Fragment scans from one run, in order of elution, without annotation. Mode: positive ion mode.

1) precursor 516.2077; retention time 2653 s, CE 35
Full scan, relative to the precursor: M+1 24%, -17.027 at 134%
280.9838 3
299.1157 13
309.1069 4
317.0397 15
335.1738 15
369.1767 3
386.6826 3
387.2842 24
441.3342 2
445.2874 2
481.1180 31
498.0564 21
498.7948 100

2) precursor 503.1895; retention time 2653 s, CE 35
161.0448 9
173.0501 2
175.0944 6
186.9874 3
191.2202 4
217.0512 4
291.1941 12
311.1344 31
323.1980 100
341.0810 23
441.1163 3
459.2960 5
485.1255 19

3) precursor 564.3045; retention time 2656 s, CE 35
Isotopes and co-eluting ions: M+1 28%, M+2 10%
191.0526 3
234.9461 5
248.9447 4
278.9800 3
293.0613 4
322.9969 3
337.0496 4
378.8881 3
469.1320 3
483.1270 5
510.9330 100
528.8936 4
546.1591 3

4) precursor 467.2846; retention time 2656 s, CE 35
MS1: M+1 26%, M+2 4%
251.2538 3
269.1690 22
287.1774 22
305.1017 100
449.2488 7

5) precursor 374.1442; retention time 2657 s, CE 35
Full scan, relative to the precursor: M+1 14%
126.9643 30
171.0145 7
174.9124 4
189.0084 6
194.8807 11
199.0602 9
212.7773 5
216.9369 20
230.8814 22
234.8534 12
248.1996 11
249.0318 13
266.0368 9
303.0895 17
320.1508 4
320.9477 55
338.3580 23
338.9640 100

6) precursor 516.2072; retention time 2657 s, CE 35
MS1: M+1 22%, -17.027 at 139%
299.1300 12
309.0290 5
317.0477 9
335.1302 14
337.1808 4
370.1879 2
387.2059 37
441.2515 5
480.4464 5
481.1471 22
497.8663 15
498.7214 100

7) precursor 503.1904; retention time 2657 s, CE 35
160.9905 6
175.1407 8
179.0032 3
217.1572 5
291.1923 10
311.2001 44
323.1252 100
340.3633 4
341.1944 23
443.4174 2
459.2227 6
468.2436 2
485.1668 17

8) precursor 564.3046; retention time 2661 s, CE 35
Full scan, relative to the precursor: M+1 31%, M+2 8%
191.0841 3
235.0007 4
248.9142 4
279.0527 3
293.1393 3
322.9680 2
335.0494 2
337.0298 4
379.0153 3
468.9529 4
483.0742 4
510.9456 100
528.6896 6
546.3862 2

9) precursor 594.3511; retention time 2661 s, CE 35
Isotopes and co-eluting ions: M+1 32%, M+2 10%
191.0384 7
234.9950 7
279.0499 7
322.9177 4
367.0320 4
498.9419 8
541.0473 100

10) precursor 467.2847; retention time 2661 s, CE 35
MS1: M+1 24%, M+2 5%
251.2455 4
269.1847 22
287.1741 23
305.1493 100
449.2103 3

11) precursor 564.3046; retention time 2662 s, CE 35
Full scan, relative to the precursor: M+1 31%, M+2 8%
234.9304 3
248.8610 3
293.0334 2
337.0491 3
468.9665 3
483.0361 2
510.9511 100
512.0084 7
528.4648 4
529.1180 2
546.2359 4

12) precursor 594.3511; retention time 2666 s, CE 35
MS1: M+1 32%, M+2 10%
191.0203 7
235.0576 8
278.9989 7
323.0948 4
367.0791 5
499.0983 8
541.0890 100

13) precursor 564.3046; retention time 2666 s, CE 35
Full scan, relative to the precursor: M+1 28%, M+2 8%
191.0127 3
203.1344 2
235.0857 6
248.9535 5
278.9684 4
293.1735 5
323.1277 2
335.0151 2
337.1159 4
379.0824 3
381.1483 2
423.0082 2
468.9762 4
483.0833 5
510.4503 15
511.0709 100
528.9451 4
546.3641 4

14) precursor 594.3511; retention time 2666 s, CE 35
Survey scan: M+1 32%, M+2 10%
190.9595 4
192.0336 4
234.9200 5
235.9724 4
278.9861 4
280.0365 3
324.0350 3
368.1116 3
500.1242 6
541.5560 17
542.2440 100

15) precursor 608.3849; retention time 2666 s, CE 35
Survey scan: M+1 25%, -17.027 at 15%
517.2490 21
591.2050 100

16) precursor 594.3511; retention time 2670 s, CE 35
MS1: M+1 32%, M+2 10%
190.9340 8
235.1289 7
279.0041 7
323.0040 4
367.1272 5
499.0089 8
541.1067 100

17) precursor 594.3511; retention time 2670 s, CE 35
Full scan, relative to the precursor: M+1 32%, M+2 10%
190.8642 5
192.0281 3
234.9474 5
236.0217 3
279.0172 4
280.0590 3
323.1613 3
324.1081 3
366.9639 2
368.1266 3
499.3120 2
500.1259 8
541.6355 26
542.2374 100

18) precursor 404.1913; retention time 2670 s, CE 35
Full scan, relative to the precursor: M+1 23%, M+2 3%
133.0558 26
252.9665 43
269.2952 26
282.2903 29
302.8729 16
311.1200 35
318.6822 30
332.1076 50
341.9402 32
348.2512 21
355.2779 34
368.2845 16
376.3371 34
384.9161 53
386.1336 100
387.0744 51
389.3201 18
390.3914 54

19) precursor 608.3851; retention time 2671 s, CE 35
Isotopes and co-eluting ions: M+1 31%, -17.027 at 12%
517.2479 24
591.1527 100

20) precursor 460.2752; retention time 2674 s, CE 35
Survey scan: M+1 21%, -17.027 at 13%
147.0131 6
191.0955 5
235.0598 8
279.0356 7
295.1272 2
323.1153 7
341.1954 3
366.9160 2
396.9480 17
443.1462 100

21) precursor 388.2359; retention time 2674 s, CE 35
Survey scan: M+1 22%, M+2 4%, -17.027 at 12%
353.0901 100
370.9364 4

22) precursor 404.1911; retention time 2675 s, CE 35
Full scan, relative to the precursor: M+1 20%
203.8943 17
242.2816 22
264.1663 22
265.9351 15
266.7476 16
269.1401 20
310.3332 22
318.1157 19
341.2332 21
342.2717 65
350.2667 37
354.1218 50
369.6564 30
372.1866 17
374.2507 16
376.2228 69
386.1974 100
388.9460 39

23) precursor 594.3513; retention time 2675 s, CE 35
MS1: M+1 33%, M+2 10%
191.0097 5
191.9586 2
234.9014 4
236.0947 3
279.0564 2
280.0256 4
324.1001 3
499.9753 6
542.0518 100
577.3135 2

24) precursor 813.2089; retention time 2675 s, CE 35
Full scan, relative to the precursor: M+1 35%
271.0517 54
313.1536 3
403.2311 5
433.0541 5
475.0442 2
519.1407 100
565.2119 3
589.3459 3
609.1740 2
627.1753 5
645.1583 12
651.1778 69
663.1422 30
681.1109 14
759.0474 3
777.1105 6
795.0225 37

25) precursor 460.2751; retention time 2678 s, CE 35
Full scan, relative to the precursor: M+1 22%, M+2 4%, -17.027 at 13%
147.0317 7
190.9500 6
234.9690 11
279.1131 6
323.1343 7
341.1406 3
396.9042 15
443.0675 100

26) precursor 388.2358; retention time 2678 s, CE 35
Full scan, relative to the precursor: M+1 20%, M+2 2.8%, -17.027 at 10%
352.4142 11
353.0247 100
370.5625 4

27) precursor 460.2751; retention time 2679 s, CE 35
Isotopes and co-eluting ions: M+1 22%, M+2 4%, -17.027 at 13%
146.9861 4
148.1063 2
190.8539 3
191.8976 3
234.9439 6
236.0545 4
279.3378 5
280.1997 3
323.1169 3
324.0482 5
342.2393 2
368.0359 3
397.1492 3
398.0591 15
443.4588 14
444.1493 100

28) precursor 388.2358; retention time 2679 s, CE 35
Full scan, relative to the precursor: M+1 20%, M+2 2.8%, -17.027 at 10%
175.1567 3
189.0132 9
227.1643 3
270.9878 3
291.2676 4
339.1442 28
340.3737 5
343.0458 8
344.3184 3
345.3150 5
346.9777 5
354.1027 100
357.3010 4
358.2373 3
361.2180 3
371.2171 18
372.2029 8
380.4030 3

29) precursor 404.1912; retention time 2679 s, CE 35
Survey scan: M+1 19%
117.1125 21
146.8671 21
190.9736 18
225.0090 16
266.0062 13
313.1245 12
318.3494 17
325.7255 14
336.3821 16
345.2882 19
351.1050 14
360.3561 29
376.2899 34
377.3530 27
385.3477 22
386.2941 100
387.3437 24
388.3340 13

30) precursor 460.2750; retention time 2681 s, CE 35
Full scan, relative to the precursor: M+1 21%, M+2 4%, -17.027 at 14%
147.0756 6
190.8784 6
235.0828 8
278.9076 8
323.0022 8
341.1547 3
367.0493 2
396.9358 15
443.1066 100

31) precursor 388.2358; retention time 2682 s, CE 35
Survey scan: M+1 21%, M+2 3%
352.9863 100
370.7418 4

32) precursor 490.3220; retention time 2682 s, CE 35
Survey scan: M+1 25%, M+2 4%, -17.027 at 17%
177.0647 2
265.1452 2
385.2060 2
429.3040 2
473.1737 100

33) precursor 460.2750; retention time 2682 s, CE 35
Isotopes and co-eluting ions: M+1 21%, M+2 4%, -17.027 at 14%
147.0083 6
148.0670 2
190.9117 5
192.0103 3
234.9781 5
236.0419 5
279.0297 3
280.0692 5
323.0255 3
324.1318 6
342.1884 2
368.1740 2
397.0525 4
397.9379 14
443.2508 18
444.1096 100

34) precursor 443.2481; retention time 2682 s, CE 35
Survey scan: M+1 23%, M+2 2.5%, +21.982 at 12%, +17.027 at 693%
147.0146 64
190.9983 54
206.9729 10
235.0338 72
251.1671 10
263.1575 10
278.9442 43
289.2707 16
295.0077 12
323.1545 56
339.2858 13
341.1206 22
367.3020 14
385.0718 9
396.9203 100
399.1869 25
411.0908 14
425.1711 22

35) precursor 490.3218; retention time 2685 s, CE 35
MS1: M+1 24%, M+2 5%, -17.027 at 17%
147.0051 2
177.0028 2
385.3040 3
473.1757 100

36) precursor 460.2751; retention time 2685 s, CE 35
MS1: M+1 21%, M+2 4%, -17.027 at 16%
147.0298 4
148.0003 3
191.0370 3
234.9625 6
236.0688 5
278.9498 2
280.0565 4
323.2055 2
324.1288 5
342.3421 2
368.1007 2
397.9545 13
444.0849 100

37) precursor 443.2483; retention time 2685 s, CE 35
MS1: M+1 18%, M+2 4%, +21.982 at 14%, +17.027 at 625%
132.9836 14
146.9915 73
177.0975 11
190.9941 56
207.0105 12
209.1804 14
219.1680 14
220.9890 12
235.0086 91
279.0579 89
295.1113 15
322.9980 68
339.2515 18
340.9690 19
367.0890 29
385.2088 15
396.4270 32
397.0681 100

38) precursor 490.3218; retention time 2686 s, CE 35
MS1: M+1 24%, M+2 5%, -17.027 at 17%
386.2271 3
473.5700 10
474.2970 100

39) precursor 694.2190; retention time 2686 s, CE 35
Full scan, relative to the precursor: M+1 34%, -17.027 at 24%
205.0262 9
212.9699 14
231.0804 17
247.0565 30
249.0182 7
271.0534 10
273.0921 16
289.1722 26
339.0410 27
357.0911 20
374.9131 9
392.9749 20
424.9468 22
442.9792 54
446.0515 9
461.0735 100
479.0818 47
675.2737 11

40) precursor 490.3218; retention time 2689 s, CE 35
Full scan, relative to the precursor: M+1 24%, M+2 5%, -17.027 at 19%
147.0008 2
177.0758 2
309.0186 2
385.2750 2
429.1721 2
473.1601 100

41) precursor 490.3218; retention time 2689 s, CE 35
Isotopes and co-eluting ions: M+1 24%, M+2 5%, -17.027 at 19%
386.1756 2
430.2743 2
474.2266 100

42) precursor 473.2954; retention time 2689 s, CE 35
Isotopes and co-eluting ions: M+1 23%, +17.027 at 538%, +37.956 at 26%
146.9752 100
176.9668 94
191.2039 11
208.9199 11
221.0351 48
234.7876 12
253.1220 10
265.1203 61
278.9783 14
297.2549 10
309.0486 39
323.2509 11
341.2119 17
353.0534 36
366.8315 19
385.2893 61
429.2072 58
454.8730 23

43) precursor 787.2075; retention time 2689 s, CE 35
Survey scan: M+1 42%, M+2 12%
287.0798 100
309.1823 3
317.1589 17
321.2001 10
329.0365 15
339.0464 64
359.2112 3
431.2180 4
449.0109 83
479.1394 9
607.1106 7
624.5148 4
625.2021 22
769.1949 5

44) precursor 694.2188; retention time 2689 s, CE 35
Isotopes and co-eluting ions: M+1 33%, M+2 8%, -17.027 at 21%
205.0702 11
212.9807 15
230.9317 21
247.0797 30
271.0358 10
273.0568 17
289.1365 31
320.8903 8
339.0756 27
357.1135 19
375.1717 9
392.9470 30
425.0924 23
443.0670 58
445.9745 9
461.0768 100
478.9438 60
675.2808 12

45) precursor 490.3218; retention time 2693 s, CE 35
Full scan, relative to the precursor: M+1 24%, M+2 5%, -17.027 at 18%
474.1499 100

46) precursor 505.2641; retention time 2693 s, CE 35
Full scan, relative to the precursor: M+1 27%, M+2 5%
295.3448 23
319.1889 16
328.3428 17
329.3460 48
373.2184 80
390.1448 16
391.8605 22
428.2838 16
438.9480 30
447.1910 20
448.8781 22
451.0535 26
455.4057 33
461.0456 37
473.2707 47
474.0700 100
487.3437 67
488.2765 25

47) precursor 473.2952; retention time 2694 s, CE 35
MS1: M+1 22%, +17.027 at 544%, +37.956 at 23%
146.9804 100
175.0766 13
177.0437 73
191.1970 20
221.0361 53
234.8208 17
253.2151 11
265.0621 49
278.9863 19
297.2249 18
309.0770 45
322.8442 10
341.1547 15
353.0446 28
367.0156 18
385.1800 61
429.2097 66
454.9395 18

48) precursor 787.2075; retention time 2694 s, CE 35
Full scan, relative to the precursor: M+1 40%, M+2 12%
287.1382 100
309.0798 4
317.2031 20
321.1785 10
329.1756 16
339.0818 60
359.1935 4
431.0951 3
449.1276 82
479.0637 15
607.0219 6
624.9783 24
769.1976 3

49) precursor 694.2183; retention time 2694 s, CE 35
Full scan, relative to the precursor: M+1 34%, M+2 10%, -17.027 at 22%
205.0557 12
212.9752 14
231.1214 17
247.1082 37
271.0554 10
273.1013 16
289.1217 35
321.0116 7
339.0445 27
357.2095 19
375.2052 10
393.1125 25
424.9969 22
443.1414 46
460.9478 100
479.0437 49
675.1740 27
676.3292 11

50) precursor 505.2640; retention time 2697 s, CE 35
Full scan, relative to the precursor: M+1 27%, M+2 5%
221.1000 18
259.0359 21
289.3407 18
301.0261 31
343.3055 13
349.1964 16
365.3596 18
373.0800 52
374.1091 18
379.2593 14
412.0575 20
451.3376 17
459.2640 15
461.3597 34
474.2881 53
478.6560 14
487.1651 100
487.8950 28

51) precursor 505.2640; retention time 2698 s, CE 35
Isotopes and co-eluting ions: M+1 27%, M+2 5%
146.9572 11
211.1173 24
212.1287 25
320.9985 35
327.3112 12
338.8347 17
373.1760 40
374.0955 73
377.0703 100
425.0107 10
442.0071 12
453.2388 99
470.1269 11
471.3603 16
473.5673 16
474.2499 18
487.6555 23
488.3584 27

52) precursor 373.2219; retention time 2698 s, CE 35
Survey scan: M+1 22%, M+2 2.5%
108.9573 2
118.9819 10
135.1081 15
175.0498 15
193.0995 27
211.0368 100

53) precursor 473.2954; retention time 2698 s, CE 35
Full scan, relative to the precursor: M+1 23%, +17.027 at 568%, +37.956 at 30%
147.0650 95
176.9891 88
190.9434 40
221.0701 50
253.1232 14
265.1734 21
278.9326 30
297.2437 13
309.1586 39
341.2112 12
353.2076 33
367.2632 15
385.1963 50
396.9742 10
429.2033 100
441.4394 13
455.2129 44
456.4127 20

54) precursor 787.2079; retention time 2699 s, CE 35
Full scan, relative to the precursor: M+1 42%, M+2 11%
287.0754 100
309.0851 11
317.1277 42
321.1837 10
329.1180 15
339.1424 50
359.1642 7
395.2136 2
431.1818 3
449.0797 75
463.1750 3
479.0513 35
607.1338 5
624.9751 28
768.3661 2
769.1934 5

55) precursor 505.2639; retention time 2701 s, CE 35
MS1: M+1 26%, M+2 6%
253.0417 16
267.2248 12
301.3676 23
307.2204 13
322.1484 21
325.3692 13
329.1434 57
373.0280 36
392.7699 15
429.0698 37
438.9324 14
445.4365 16
459.2170 17
463.4587 18
469.1529 46
474.2328 53
478.5318 19
487.3043 100

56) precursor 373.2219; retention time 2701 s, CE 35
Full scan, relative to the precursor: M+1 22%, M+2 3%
119.0362 4
133.0551 2
135.0893 24
175.0679 12
193.0154 28
211.0566 100
215.0482 3
297.1633 3
300.9339 4
313.0966 5
316.9239 3
318.3612 3
330.9817 3
336.7171 4
345.2332 4
355.2522 9
358.3694 4
359.1562 6

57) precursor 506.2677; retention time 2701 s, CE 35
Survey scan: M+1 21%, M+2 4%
144.9008 9
162.9281 17
211.0096 9
212.1931 20
303.1142 8
309.1111 9
312.8466 18
320.8865 100
327.2632 8
338.8742 87
372.7973 23
373.9943 48
377.0908 45
411.1629 8
453.1188 76
470.3183 9
473.8299 8
488.0194 45

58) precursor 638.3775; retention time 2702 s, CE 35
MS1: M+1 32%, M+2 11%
191.0437 8
234.9542 9
278.9405 9
322.9302 7
367.0049 5
410.9624 3
543.1641 9
585.0818 100

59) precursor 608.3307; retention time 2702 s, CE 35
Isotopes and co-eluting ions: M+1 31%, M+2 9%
191.0954 5
234.9522 7
248.9958 5
278.9737 4
293.0525 5
322.8712 4
335.0640 3
337.0654 4
367.0579 3
380.9337 5
422.8717 3
466.9669 2
511.1265 3
512.8702 5
527.0820 4
554.8868 100
572.8669 3
590.2157 6

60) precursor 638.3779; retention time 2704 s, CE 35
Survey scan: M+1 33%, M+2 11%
191.0714 7
234.9940 9
278.9438 9
322.9409 8
367.0229 5
411.0038 3
542.5687 3
543.2273 7
585.0716 100

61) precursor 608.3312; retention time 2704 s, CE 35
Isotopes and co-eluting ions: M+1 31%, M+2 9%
190.9857 5
203.0764 3
235.0281 7
248.9716 5
279.0089 5
293.0887 6
322.9623 3
334.9873 3
337.1159 3
378.9690 3
381.1616 2
423.1184 3
467.0164 2
512.9097 3
527.0889 4
554.9211 100
572.8214 3
590.2516 5

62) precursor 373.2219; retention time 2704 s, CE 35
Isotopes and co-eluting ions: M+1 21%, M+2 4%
109.0660 2
119.0589 9
135.0132 18
175.0142 15
193.0748 31
211.1481 100

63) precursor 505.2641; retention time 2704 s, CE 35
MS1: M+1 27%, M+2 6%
145.0799 10
159.0171 4
162.8887 25
211.1224 5
240.9872 5
313.0207 14
320.2350 33
320.9422 82
327.1383 5
338.8365 100
373.8332 19
377.0465 6
424.4761 5
453.0955 33
479.4010 5
488.1180 25
488.8604 9
500.4116 4

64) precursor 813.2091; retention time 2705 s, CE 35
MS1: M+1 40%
271.1199 53
403.2631 2
433.2040 6
475.1313 2
519.0932 100
565.1458 3
651.0824 72
795.0882 2

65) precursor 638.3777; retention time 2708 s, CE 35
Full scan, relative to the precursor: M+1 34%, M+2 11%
190.9356 8
235.0401 9
278.9278 9
322.9588 7
367.0753 4
411.0425 4
543.0825 9
585.0733 100

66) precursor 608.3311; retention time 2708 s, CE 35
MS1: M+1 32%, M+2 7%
191.0139 6
203.0853 3
204.9753 3
235.0002 9
248.9814 6
278.9034 5
293.0840 6
323.1340 4
335.0574 3
337.1827 4
367.0098 3
379.1301 3
381.0389 5
513.1627 4
526.9931 6
554.4747 20
555.1354 100
590.2471 6

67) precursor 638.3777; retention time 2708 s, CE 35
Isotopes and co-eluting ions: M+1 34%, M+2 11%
190.9424 5
191.9246 3
234.9745 6
236.0893 4
279.0458 4
279.9478 4
301.1516 3
323.1062 4
324.0646 4
367.1849 2
368.0618 4
543.2548 2
544.0406 8
585.3966 12
586.2245 100

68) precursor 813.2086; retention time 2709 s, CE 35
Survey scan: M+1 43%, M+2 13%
271.1136 48
403.2528 4
433.1817 6
475.1923 2
519.0663 100
565.0352 3
651.1097 63

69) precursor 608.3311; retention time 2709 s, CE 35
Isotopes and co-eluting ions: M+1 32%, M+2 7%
190.9208 4
235.0334 4
236.0308 4
250.0108 3
278.8762 4
280.0305 3
293.0325 2
294.1470 3
323.2623 3
338.0394 4
379.9229 3
382.0195 3
467.8989 2
514.1003 3
527.9335 7
555.4207 21
556.0579 100
591.2530 5

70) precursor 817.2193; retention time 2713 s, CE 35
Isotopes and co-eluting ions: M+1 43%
285.1403 2
287.1902 2
302.1002 5
317.1673 100
321.2039 13
339.0298 47
359.1326 24
383.1031 2
425.2738 2
461.1406 8
479.1565 88
493.0959 2
521.1406 3
637.1851 6
654.3484 4
655.0457 25
780.9826 2
799.1364 6

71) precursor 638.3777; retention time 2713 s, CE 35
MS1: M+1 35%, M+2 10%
191.0251 4
234.9166 5
236.0132 3
271.0726 20
272.1429 7
273.0486 6
279.1617 5
279.9317 4
301.1450 9
322.9680 3
323.9445 3
368.0638 3
489.0571 5
507.2037 6
543.9787 10
585.4178 14
586.1081 100
621.1470 14

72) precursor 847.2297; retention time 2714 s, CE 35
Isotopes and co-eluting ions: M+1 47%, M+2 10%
285.0798 3
317.1289 100
351.2342 11
359.1750 21
369.0615 58
412.9546 3
425.0999 4
461.0380 12
479.0733 93
503.0529 3
523.1688 3
640.9225 4
666.8480 6
684.1085 4
685.0643 26
709.2698 20
828.1036 5
828.9601 11

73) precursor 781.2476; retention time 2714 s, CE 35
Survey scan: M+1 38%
255.2150 15
261.2112 14
441.1989 9
443.3835 6
476.8195 6
503.0289 8
590.6790 9
648.6517 6
651.2348 100
659.5908 8
699.6821 9
719.4196 5
736.3564 13
745.2382 6
748.2371 21
749.1500 6
762.2964 28
763.3273 29

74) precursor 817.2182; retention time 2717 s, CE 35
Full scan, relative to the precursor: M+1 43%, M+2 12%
302.1108 4
317.1033 100
321.0018 9
339.0464 39
359.1602 22
383.2153 2
425.1331 2
461.2667 4
479.0823 77
493.2261 4
637.1498 4
654.3281 3
655.1556 20
799.0328 7

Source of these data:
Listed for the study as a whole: Petroselinum crispum, blank sample
Instrument: LTQ-FT (Thermo Fisher Scientific)
Run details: tissue: shoot; treatment: greenhouse grown; cultivar: Paramount; organism: Petroselinum crispum
Title: LC-MS analysis of parsley
Repository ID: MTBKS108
